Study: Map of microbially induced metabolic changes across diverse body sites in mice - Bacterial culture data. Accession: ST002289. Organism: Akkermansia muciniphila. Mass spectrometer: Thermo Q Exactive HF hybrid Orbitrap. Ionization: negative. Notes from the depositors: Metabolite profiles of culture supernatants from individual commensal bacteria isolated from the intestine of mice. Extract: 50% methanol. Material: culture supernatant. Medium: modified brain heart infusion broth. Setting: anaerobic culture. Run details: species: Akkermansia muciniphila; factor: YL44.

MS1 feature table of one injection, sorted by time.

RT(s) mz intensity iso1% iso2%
519 241.972 6.3e3 - -
520 677.335 4.4e4 33 -
520 101.941 2.8e4 - -
520 119.924 2.5e4 - -
520 274.151 2.2e4 - -
520 173.962 1.5e4 - -
520 100.914 1.9e4 - -
520 83.931 1.6e4 - -
520 211.083 1.2e4 - -
520 316.059 8.3e3 - -
520 443.630 8.3e3 38 -
520 126.880 8.2e3 - -
520 300.048 8.1e3 - -
520 283.103 7.3e3 - -
520 318.129 6.5e3 - -
521 307.150 5.5e4 16 -
521 375.114 4.9e4 - -
521 260.135 3.7e4 - -
521 282.119 3.4e4 - -
521 146.927 1.9e4 - -
521 260.087 1.2e4 - -
521 188.932 9.0e3 - -
521 160.841 7.8e3 - -
521 180.899 6.4e3 - -
522 245.124 5.4e4 - -
522 100.952 2.3e4 - -
522 469.276 2.2e4 20 -
522 362.049 2.1e4 11 -
522 239.015 1.4e4 - -
522 202.957 1.3e4 - -
522 171.931 1.0e4 - -
522 144.955 9.3e3 - -
523 129.936 6.2e4 - -
523 157.900 5.4e4 - -
523 146.921 4.7e4 - -
523 163.897 3.6e4 - -
523 331.106 3.0e4 - -
523 174.925 2.7e4 - -
523 100.915 2.4e4 - -
523 157.967 2.4e4 - -
523 245.946 2.2e4 - -
523 119.907 2.1e4 - -
523 189.920 2.1e4 - -
523 226.965 1.8e4 - -
523 101.924 1.7e4 - -
523 302.146 1.4e4 - -
523 177.902 1.2e4 - -
523 165.894 1.2e4 - -
523 144.890 1.1e4 - -
523 147.946 1.1e4 - -
523 217.118 9.0e3 - -
523 223.908 8.2e3 - -
523 102.988 7.8e3 - -
523 121.904 6.8e3 - -
523 183.933 4.7e4 - -
523 101.941 3.2e4 - -
523 361.171 8.8e3 - -
523 170.870 6.7e3 - -
523 186.903 6.6e3 - -
524 301.162 3.7e4 - -
524 273.156 2.3e4 - -
524 331.161 2.0e4 - -
525 115.897 1.4e4 - -
525 621.198 1.3e4 - -
525 244.970 8.2e3 - -
525 144.891 7.5e3 - -
525 492.292 7.4e3 - -
525 199.962 6.6e3 - -
526 347.156 2.7e4 - -
526 188.949 2.5e4 - -
526 243.930 1.8e4 - -
526 203.103 1.4e4 - -
526 229.951 1.1e4 - -
526 395.239 1.0e4 - -
526 249.923 7.5e3 - -
526 114.989 7.4e3 - -
526 129.019 7.4e3 - -
526 386.276 6.8e3 - -
526 295.928 6.7e3 - -
526 165.019 5.1e4 - -
526 232.931 4.3e4 14 -
526 57.975 4.1e4 - -
526 179.055 3.6e4 - -
526 296.064 3.5e4 10 35
526 216.853 3.1e4 - -
526 191.019 2.9e4 - -
526 229.936 2.2e4 - -
526 135.970 1.8e4 - -
526 112.040 1.7e4 - -
526 84.009 1.6e4 - -
526 197.894 1.6e4 - -
526 190.017 1.5e4 - -
526 260.124 1.4e4 - -
526 241.891 1.4e4 - -
526 121.029 1.2e4 - -
526 172.910 1.2e4 - -
526 178.883 1.0e4 - -
526 180.930 9.6e3 - -
526 188.941 9.4e3 - -
526 133.014 9.0e3 - -
526 119.976 8.0e3 - -
526 101.024 7.6e3 - -
526 403.134 6.5e3 - -
526 217.853 6.4e3 - -
526 215.066 6.3e3 - -
527 142.974 4.2e4 - -
527 176.935 3.7e4 - -
527 251.912 2.5e4 - -
527 216.927 1.0e4 - -
527 192.910 9.3e3 - -
527 145.014 7.0e3 - -
528 114.934 4.6e4 - -
528 304.913 4.3e4 5 -
528 242.942 3.8e4 - -
528 208.916 3.2e4 - -
528 275.124 2.4e4 - -
528 259.021 2.1e4 - -
528 195.905 1.6e4 - -
528 278.897 1.6e4 - -
528 164.926 1.5e4 - -
528 118.966 1.2e4 - -
528 515.317 1.0e4 - -
528 550.189 9.5e3 - -
528 549.177 8.8e3 - -
528 310.878 7.5e3 - -
528 248.908 7.3e3 - -
529 331.106 2.2e4 - -
529 382.074 7.0e3 - -
529 282.156 2.7e4 - -
529 96.987 1.5e4 - -
530 174.998 1.6e4 - -
530 213.879 1.4e4 - -
530 202.960 6.3e3 - -
531 174.913 1.3e4 - -
531 273.192 1.3e4 - -
532 100.926 4.3e4 - -
532 273.977 6.9e3 - -
532 100.914 2.0e4 - -
534 331.106 2.5e4 3 -
534 223.907 7.3e3 - -
535 134.865 4.5e4 - -
535 136.862 3.0e4 - -
535 160.935 1.7e4 - -
535 136.861 8.9e3 - -
535 83.930 1.1e4 - -
536 102.937 2.0e4 - -
538 117.924 2.2e4 - -
538 115.897 2.0e4 - -
539 100.952 2.5e4 - -
539 578.686 1.6e4 44 -
540 115.944 1.8e4 - -
541 184.934 7.6e3 - -
542 83.930 1.4e4 - -
542 184.001 6.3e3 - -
543 119.907 3.6e4 - -
543 128.928 2.8e4 - -
543 119.924 1.2e4 - -
543 176.959 8.0e3 - -
544 157.871 8.0e3 - -
544 100.926 6.3e4 8 -
544 97.931 3.4e4 - -
544 186.903 1.4e4 - -
546 179.055 2.6e4 - -
546 155.873 2.3e4 - -
546 115.897 1.8e4 - -
546 331.103 1.4e4 - -
546 144.890 1.1e4 - -
546 171.931 7.7e3 - -
548 119.924 1.3e4 - -
548 98.972 1.2e4 - -
549 129.936 3.4e4 - -
549 224.802 3.1e4 - -
550 286.094 1.2e4 - -
550 144.955 1.1e4 - -
551 83.930 1.4e4 - -
551 100.926 6.3e4 - -
551 101.924 1.7e4 - -
553 117.924 2.2e4 - -
554 100.926 6.3e4 - -
554 146.921 5.6e4 - -
554 100.952 2.1e4 - -
554 115.943 1.9e4 - -
554 158.900 1.7e4 - -
554 226.801 1.3e4 - -
554 144.955 1.1e4 - -
555 155.906 9.6e3 - -
556 100.914 2.2e4 - -
556 179.055 2.0e4 - -
556 159.896 8.2e3 - -
557 100.926 5.8e4 - -
557 119.907 4.5e4 - -
557 134.896 1.0e4 - -
557 145.926 2.1e4 - -
558 83.930 1.4e4 - -
558 144.891 1.2e4 - -
558 157.871 8.6e3 - -
558 176.874 6.6e3 - -
559 100.926 6.4e4 - -
559 247.808 6.5e3 - -
560 146.927 2.1e4 - -
